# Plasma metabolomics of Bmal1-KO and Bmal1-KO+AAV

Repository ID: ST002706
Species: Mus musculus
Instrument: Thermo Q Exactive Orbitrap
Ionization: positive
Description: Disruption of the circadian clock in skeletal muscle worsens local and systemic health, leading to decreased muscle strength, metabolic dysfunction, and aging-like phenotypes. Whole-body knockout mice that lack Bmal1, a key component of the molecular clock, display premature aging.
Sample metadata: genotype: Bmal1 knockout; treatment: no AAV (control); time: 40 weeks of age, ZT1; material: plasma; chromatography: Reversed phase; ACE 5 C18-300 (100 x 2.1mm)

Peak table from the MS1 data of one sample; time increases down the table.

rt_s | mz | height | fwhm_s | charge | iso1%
46 | 168.065 | 1.5e5 | 2 | - | -
46 | 246.094 | 1.4e5 | 2 | - | -
46 | 197.125 | 1.3e5 | 1 | - | -
46 | 86.060 | 1.1e5 | 3 | - | -
46 | 83.086 | 9.8e4 | 2 | - | -
46 | 87.044 | 6.2e5 | 2 | - | -
46 | 144.065 | 6.1e5 | 2 | - | -
46 | 99.044 | 4.8e5 | 2 | - | -
46 | 101.060 | 4.1e5 | 3 | - | -
46 | 115.075 | 3.4e5 | 3 | - | -
46 | 103.039 | 3.2e5 | 2 | - | -
46 | 99.081 | 2.8e5 | 2 | - | -
46 | 143.106 | 2.8e5 | 3 | - | -
46 | 117.055 | 2.4e5 | 2 | - | -
46 | 129.091 | 2.4e5 | 2 | - | -
46 | 115.039 | 2.3e5 | 2 | - | -
46 | 153.127 | 2.2e5 | 2 | - | -
46 | 91.039 | 2.0e5 | 1 | - | -
46 | 315.126 | 1.6e5 | 2 | - | -
46 | 183.080 | 1.4e5 | 1 | - | -
46 | 111.080 | 1.2e5 | 2 | - | -
46 | 81.070 | 1.2e5 | 2 | - | -
46 | 113.023 | 1.2e5 | 2 | - | -
46 | 235.168 | 1.1e5 | 3 | - | -
46 | 375.064 | 1.1e5 | 2 | - | -
46 | 111.044 | 1.1e5 | 1 | - | -
46 | 71.050 | 9.7e4 | 2 | - | -
46 | 132.065 | 3.6e5 | 3 | - | -
46 | 198.096 | 3.6e5 | 2 | - | -
46 | 157.169 | 3.3e5 | 3 | - | -
46 | 155.106 | 2.2e5 | 3 | - | -
46 | 337.108 | 2.0e5 | 2 | - | -
46 | 73.065 | 1.9e5 | 2 | - | -
46 | 129.127 | 1.8e5 | 2 | - | -
46 | 119.034 | 1.7e5 | 2 | - | -
46 | 111.117 | 1.6e5 | 3 | - | -
46 | 183.101 | 1.1e5 | 2 | - | -
46 | 73.029 | 1.0e5 | 1 | - | -
46 | 305.068 | 9.8e4 | 2 | - | -
46 | 233.062 | 9.5e4 | 3 | - | -
46 | 186.029 | 9.4e4 | 2 | - | -
46 | 371.101 | 5.7e5 | 2 | - | -
46 | 441.073 | 4.8e5 | 2 | - | -
46 | 205.067 | 4.3e5 | 3 | - | -
46 | 322.110 | 2.9e5 | 2 | - | -
46 | 359.089 | 2.8e5 | 2 | - | -
46 | 344.092 | 2.4e5 | 2 | - | -
46 | 443.071 | 1.4e5 | 2 | - | -
47 | 186.053 | 2.5e5 | 1 | - | -
47 | 413.083 | 1.4e5 | 1 | - | -
47 | 417.049 | 1.3e5 | 2 | - | -
47 | 368.910 | 9.7e4 | 3 | - | -
47 | 219.112 | 9.4e4 | 2 | - | -
47 | 276.984 | 8.5e5 | 3 | - | -
47 | 429.060 | 4.2e5 | 2 | - | -
47 | 278.981 | 3.8e5 | 3 | - | -
47 | 308.954 | 3.8e5 | 3 | - | -
47 | 223.985 | 2.8e5 | 3 | - | -
47 | 501.029 | 2.2e5 | 2 | - | -
47 | 499.032 | 2.1e5 | 3 | - | -
47 | 332.080 | 2.1e5 | 2 | - | -
47 | 409.111 | 1.9e5 | 2 | - | -
47 | 357.106 | 1.6e5 | 1 | - | -
47 | 297.917 | 1.5e5 | 2 | - | -
47 | 154.047 | 1.5e5 | 2 | - | -
47 | 280.946 | 1.4e5 | 2 | - | -
47 | 431.058 | 1.1e5 | 1 | - | -
47 | 390.104 | 8.7e5 | 1 | - | -
47 | 221.988 | 8.2e5 | 3 | - | -
47 | 334.943 | 7.1e5 | 2 | - | -
47 | 264.972 | 7.1e5 | 3 | - | -
47 | 306.957 | 6.2e5 | 3 | - | -
47 | 237.961 | 4.4e5 | 3 | - | -
47 | 175.057 | 4.3e5 | 3 | - | -
47 | 322.930 | 3.9e5 | 2 | - | -
47 | 250.995 | 3.5e5 | 3 | - | -
47 | 364.915 | 3.3e5 | 3 | - | -
47 | 324.928 | 3.2e5 | 2 | - | -
47 | 266.970 | 3.1e5 | 3 | - | -
47 | 406.078 | 3.0e5 | 2 | - | -
47 | 366.912 | 2.8e5 | 2 | - | -
47 | 380.921 | 2.8e5 | 2 | - | -
47 | 380.889 | 2.4e5 | 3 | - | -
47 | 382.886 | 2.3e5 | 2 | - | -
47 | 281.942 | 2.0e5 | 2 | - | -
47 | 402.050 | 2.0e5 | 2 | - | -
47 | 579.148 | 1.9e5 | 1 | - | -
47 | 330.095 | 1.6e5 | 1 | - | -
47 | 422.873 | 1.4e5 | 2 | - | -
47 | 321.042 | 1.3e5 | 2 | - | -
47 | 338.937 | 1.2e5 | 2 | - | -
47 | 384.883 | 1.1e5 | 2 | - | -
47 | 195.976 | 1.0e5 | 2 | - | -
47 | 336.940 | 5.2e5 | 2 | - | -
47 | 392.901 | 4.2e5 | 2 | - | -
47 | 394.898 | 3.8e5 | 2 | - | -
47 | 228.052 | 3.5e5 | 1 | - | -
47 | 339.901 | 2.8e5 | 2 | - | -
47 | 322.962 | 2.7e5 | 4 | - | -
47 | 165.032 | 2.3e5 | 3 | - | -
